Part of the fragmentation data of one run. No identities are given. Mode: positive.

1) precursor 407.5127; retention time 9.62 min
+++ (30-100%): 360.3991
++ (10-30%): 361.4377
+ (0-10%): 133.1317 239.2463 405.4228

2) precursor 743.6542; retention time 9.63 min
+++ (30-100%): 705.6988 723.6630 724.6912
++ (10-30%): 225.2677 563.5496 581.4750 687.6282 688.6183 706.6176 725.6446
+ (0-10%): 451.3761 493.4759 511.5709 517.4287 529.3698 545.6707 564.5843 582.5131 669.6098 683.5444 684.6339 707.6989

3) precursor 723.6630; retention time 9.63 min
+++ (30-100%): 687.6474 705.6997 706.6635
++ (10-30%): 511.5682 563.5635 688.6307
+ (0-10%): 223.2195 493.5584 545.5125 549.6019 564.6673 581.5816 669.6538

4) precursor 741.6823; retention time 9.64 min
+++ (30-100%): 705.6190 723.5526
++ (10-30%): 225.2155 563.4138 581.4020 682.8815 687.6935 706.6674 724.6036
+ (0-10%): 207.1526 209.2427 421.3603 493.4672 511.4225 517.4013 529.5794 545.6389 582.4623 649.6892 669.6661 683.6271 688.7082

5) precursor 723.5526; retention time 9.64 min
+++ (30-100%): 705.5842
++ (10-30%): 563.3967 581.5165 687.5417 706.5812
+ (0-10%): 495.5416 521.7355 549.3597 688.6246 703.9587

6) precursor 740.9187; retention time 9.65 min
+++ (30-100%): 687.6359 705.6090 723.5984
++ (10-30%): 563.5966 581.5584
+ (0-10%): 369.3534 451.3445 511.5059 517.5098 529.5425 545.6326 649.5688 669.6279 682.5113 683.5891 721.6296 724.7461

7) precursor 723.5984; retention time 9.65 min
+++ (30-100%): 687.6870 705.6862
++ (10-30%): 549.4589 563.6014 581.5386
+ (0-10%): 511.4519 541.4902 703.5784 704.8126 706.7579

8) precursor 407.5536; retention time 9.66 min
+++ (30-100%): 360.4038
++ (10-30%): 239.2308 361.4318
+ (0-10%): 301.2024 405.3643

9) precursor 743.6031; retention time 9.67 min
+++ (30-100%): 705.6397 723.6310 724.6403
++ (10-30%): 225.2283 529.5012 563.5656 581.4369 687.6249 688.5682 706.6470 725.5932
+ (0-10%): 493.5292 511.4955 512.5508 517.5085 545.6520 582.5400 649.5394 665.6064 669.6100 683.6270 707.6644

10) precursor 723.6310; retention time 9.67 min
+++ (30-100%): 687.7033 705.6498 706.7187
++ (10-30%): 511.3515 563.5325 688.7667
+ (0-10%): 493.5153 512.5527 545.5926 549.5778 567.6685 581.5440 631.5856 707.8310

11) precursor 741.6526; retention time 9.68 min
+++ (30-100%): 705.5949 723.5558
++ (10-30%): 225.2102 529.4749 563.5052 581.4960 687.5442 706.6089 724.6166
+ (0-10%): 451.5413 493.3543 495.4684 511.4228 513.3661 517.6215 545.4415 549.5502 649.5768 669.6849 682.6214 683.6733 688.7130

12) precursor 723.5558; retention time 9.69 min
+++ (30-100%): 687.7847 705.6004
++ (10-30%): 563.4955 706.6583
+ (0-10%): 373.3420 493.5254 511.4760 513.5565 567.6052 581.6335 669.6839 688.7934 703.5034

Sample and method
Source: Halococcoides cellulosivorans
Instrument: LTQ XL
Material: archaeal biomass lipid extract
Setting: hypersaline lake isolate
Title: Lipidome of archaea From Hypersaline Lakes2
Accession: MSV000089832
